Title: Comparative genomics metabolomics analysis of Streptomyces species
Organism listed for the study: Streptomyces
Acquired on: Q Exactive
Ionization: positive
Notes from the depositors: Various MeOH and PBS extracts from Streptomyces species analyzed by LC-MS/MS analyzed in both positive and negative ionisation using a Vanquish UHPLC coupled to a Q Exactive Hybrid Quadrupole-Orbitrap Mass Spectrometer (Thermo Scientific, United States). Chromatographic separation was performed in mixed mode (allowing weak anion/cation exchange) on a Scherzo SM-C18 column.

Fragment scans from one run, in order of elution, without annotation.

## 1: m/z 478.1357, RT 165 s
                  m/z    Relative intensity
===========================================
              478.135                   999
              434.146                    32
              416.137                    60
              404.117                    24
              400.158                   310
              373.169                    23
              346.111                   553
              345.105                    86
              318.140                    23
              203.053                    76

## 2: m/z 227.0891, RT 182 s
                  m/z    Relative intensity
===========================================
              227.089                   999
              209.079                   285
              208.944                    63
              203.939                   166
              185.928                    53
              169.047                    77
              163.075                    12

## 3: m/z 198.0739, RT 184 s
                  m/z    Relative intensity
===========================================
              198.074                   999
              174.985                   315
              161.879                    50
              152.068                   707
              144.966                    51
              126.956                    93
               86.035                    96

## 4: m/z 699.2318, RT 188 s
                  m/z    Relative intensity
===========================================
              699.232                   999
              681.219                   300
              667.211                   135
              519.166                    49
              477.455                    40
              412.013                    33
              393.138                    49
              379.124                    33
              361.112                   340
              219.840                    33

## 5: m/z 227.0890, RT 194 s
                  m/z    Relative intensity
===========================================
              227.089                   999
              209.078                   281
              208.944                    50
              203.939                   109
              185.928                    31
              169.047                    70

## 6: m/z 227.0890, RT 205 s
                  m/z    Relative intensity
===========================================
              227.089                   999
              220.929                    16
              209.078                   248
              208.944                   161
              203.938                   353
              186.936                    31
              185.927                   123
              169.047                    74
               97.029                    14

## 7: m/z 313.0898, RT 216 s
                  m/z    Relative intensity
===========================================
              313.089                   999
              249.146                   221
              134.914                    69
              134.027                    76
              127.086                    86
              115.087                    74
               97.029                    71
               88.022                    82
               81.092                    64
               70.066                   466

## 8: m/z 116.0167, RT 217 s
                  m/z    Relative intensity
===========================================
              116.017                   999
              110.959                    26
               98.990                    30
               98.006                    15
               93.037                   245
               92.949                   105
               75.027                    65
               74.938                   172
               72.938                    13
               70.996                    24

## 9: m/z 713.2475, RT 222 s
                  m/z    Relative intensity
===========================================
              713.248                   999
              681.223                   482
              505.151                    38
              503.220                    35
              361.110                   130
              215.859                    28
              212.894                    29
              177.097                    27

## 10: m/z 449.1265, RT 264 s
                  m/z    Relative intensity
===========================================
              449.127                   999
              431.116                    74
              417.100                   422
              405.140                    82
              387.126                    36
              373.111                   194
              345.116                    66
              255.047                   121
              217.068                    73
              185.042                    40

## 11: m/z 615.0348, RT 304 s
                  m/z    Relative intensity
===========================================
              423.008                   484
              404.998                   433
              267.002                   273
              248.992                   355
              223.013                   311
              205.002                   524
              186.991                   278
              161.012                   999
              143.002                   589
               84.960                   179

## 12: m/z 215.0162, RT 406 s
                  m/z    Relative intensity
===========================================
              215.016                   999
              179.071                    57
              170.082                    54
              169.134                   107
              127.039                    71
               91.918                    56
               86.097                    72
               81.034                    53

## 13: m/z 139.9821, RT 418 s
                  m/z    Relative intensity
===========================================
              139.982                   502
              116.973                   416
              116.966                   999
              114.089                    46
               98.985                    59
               98.956                    53
               80.946                   166
               74.097                   499

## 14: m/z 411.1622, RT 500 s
                  m/z    Relative intensity
===========================================
              184.073                   999
              125.000                   117
               86.097                   199

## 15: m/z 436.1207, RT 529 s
                  m/z    Relative intensity
===========================================
              274.068                   999
              273.066                   702
              272.063                   860
              271.060                   346

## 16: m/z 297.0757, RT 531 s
                  m/z    Relative intensity
===========================================
              148.025                   999
              116.053                   449
               88.022                   196
               72.081                   149

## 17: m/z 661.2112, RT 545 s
                  m/z    Relative intensity
===========================================
              353.091                   999
              279.072                   219
              253.131                    43
              180.040                    52
              144.003                   160
               78.960                   100

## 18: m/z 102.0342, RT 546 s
                  m/z    Relative intensity
===========================================
              102.038                    55
               88.024                   380
               79.019                   999
               70.013                   231

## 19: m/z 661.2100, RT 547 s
                  m/z    Relative intensity
===========================================
              353.091                   999
              279.072                   247
              253.131                    49
              180.040                    62
              144.003                   194
               78.959                   102

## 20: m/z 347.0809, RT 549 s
                  m/z    Relative intensity
===========================================
              347.083                   999
              291.065                    95
              287.107                    39
              273.057                    80
              269.105                   236
              213.054                    31
              212.035                    29
              210.044                   144
              192.033                   409

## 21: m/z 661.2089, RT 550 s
                  m/z    Relative intensity
===========================================
              353.090                   999
              279.072                   237
              253.131                    44
              180.040                    60
              144.003                   175
               78.960                   104

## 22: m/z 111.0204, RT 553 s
                  m/z    Relative intensity
===========================================
               97.010                   487
               88.005                   999

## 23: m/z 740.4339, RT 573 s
                  m/z    Relative intensity
===========================================
              185.077                   151
              184.073                   999
              125.000                   104
               86.097                   206

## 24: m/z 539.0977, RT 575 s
                  m/z    Relative intensity
===========================================
              539.097                   999
              511.102                   375
              286.163                    34
              180.018                    34
              175.048                    33
              116.071                    35
               86.097                    49
               81.067                    31
               79.938                    31

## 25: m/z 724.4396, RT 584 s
                  m/z    Relative intensity
===========================================
              185.077                   165
              184.073                   999
              125.000                   130
               86.097                   227

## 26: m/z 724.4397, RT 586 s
                  m/z    Relative intensity
===========================================
              186.078                   125
              185.077                   217
              184.073                   999
              125.000                   127
               87.100                    52
               86.097                   275

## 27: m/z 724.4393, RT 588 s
                  m/z    Relative intensity
===========================================
              186.078                   131
              185.077                   230
              184.073                   999
              125.000                   155
               87.100                    45
               86.097                   258

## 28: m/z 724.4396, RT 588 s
                  m/z    Relative intensity
===========================================
              186.078                    87
              185.077                   221
              184.073                   999
              125.000                   136
               86.097                   285

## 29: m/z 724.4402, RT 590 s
                  m/z    Relative intensity
===========================================
              185.077                   206
              184.073                   999
              125.000                   139
               86.097                   220

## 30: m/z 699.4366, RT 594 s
                  m/z    Relative intensity
===========================================
              699.435                   126
              387.206                   289
              369.195                   999
              351.184                   206
              333.173                   126
              287.116                    81
              269.106                   304
              251.096                    61
              241.111                    57
              229.075                   100
